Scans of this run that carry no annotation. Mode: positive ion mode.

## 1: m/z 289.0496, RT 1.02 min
(279.0651 33)
(261.0547 100)
(243.0440 6)
(217.0657 7)
(215.0494 8)
(192.0333 10)
(174.0231 5)
(84.9599 4)

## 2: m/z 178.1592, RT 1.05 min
(178.1593 100)
(172.9542 28)
(154.9422 6)
(154.8834 3)
(131.9738 4)
(121.1329 3)
(119.0491 36)
(91.0542 14)
(90.9485 3)
(88.0217 23)

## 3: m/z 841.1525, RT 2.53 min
(830.6148 4)
(795.1426 25)
(693.1175 6)
(675.1049 7)
(417.0481 5)
(411.0399 16)
(405.0474 7)
(399.0396 22)
(393.0296 22)
(387.0858 7)
(387.0398 100)
(381.0294 7)
(369.0275 65)
(351.0192 8)

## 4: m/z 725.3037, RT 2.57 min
(357.1450 11)
(333.1444 8)
(325.1184 13)
(319.1288 9)
(315.1336 5)
(301.1180 13)
(283.1078 5)
(212.0919 91)
(204.0657 90)
(194.0813 100)
(182.0813 24)
(172.0394 13)
(166.0864 14)
(152.0707 21)

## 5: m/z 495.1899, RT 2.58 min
(495.1874 100)
(451.2529 2)
(451.1943 47)
(433.1834 1)
(409.1835 17)
(247.1317 5)
(164.0429 2)
(163.0397 2)
(147.1178 1)
(134.1050 2)
(133.1015 2)

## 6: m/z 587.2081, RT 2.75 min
(587.2095 100)
(164.0421 10)
(163.0392 34)
(124.8709 5)
(91.9088 5)

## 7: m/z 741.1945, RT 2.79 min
(433.1119 26)
(415.1027 25)
(367.0816 18)
(353.0634 18)
(337.0705 38)
(329.0668 35)
(313.0703 95)
(299.0551 20)
(283.0599 43)
(212.0921 20)
(204.0655 22)
(177.0549 17)
(147.0440 100)
(131.0494 39)

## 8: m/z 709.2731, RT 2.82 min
(536.2031 9)
(504.1803 14)
(495.1682 13)
(371.1238 26)
(357.1089 12)
(339.0983 100)
(338.0905 9)
(311.1028 18)
(293.0907 8)
(207.0650 10)
(204.0657 15)
(175.0395 13)
(166.0869 10)
(163.0394 9)

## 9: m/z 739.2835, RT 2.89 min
(582.2096 13)
(566.2147 21)
(534.1875 31)
(475.1391 11)
(401.1346 16)
(400.1271 64)
(399.1192 100)
(369.1086 87)
(368.1007 71)
(367.0930 12)
(341.1140 20)
(339.0981 10)
(295.1071 14)
(182.0815 16)

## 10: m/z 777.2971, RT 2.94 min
(777.2964 38)
(745.2628 10)
(589.2047 6)
(588.1955 28)
(556.1699 8)
(423.1177 38)
(422.1077 5)
(391.0906 100)
(390.0804 5)
(369.1067 6)
(347.1005 35)
(346.0955 4)
(332.0764 20)
(329.0870 6)

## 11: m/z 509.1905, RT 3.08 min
(463.1857 100)
(349.1539 44)
(331.1426 27)
(237.0285 17)
(219.0188 18)
(177.0067 4)
(163.0387 4)
(158.9973 5)
(152.9866 3)
(116.9861 3)
(98.9757 9)

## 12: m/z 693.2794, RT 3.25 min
(536.2021 23)
(504.1754 19)
(371.1590 17)
(357.1465 15)
(351.0976 8)
(339.1338 29)
(305.1131 59)
(287.1024 39)
(250.1075 100)
(246.0763 8)
(241.0980 9)
(236.0921 22)
(218.0815 69)
(136.0757 14)

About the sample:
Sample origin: Cucumis melo (melon)
Mass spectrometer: Q Exactive
This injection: time: 5 days; treatment: Bacillus subtilis 3610 alone; material: leaves
Title: bacterized leaves
Keywords: Leaves changes after bacterization
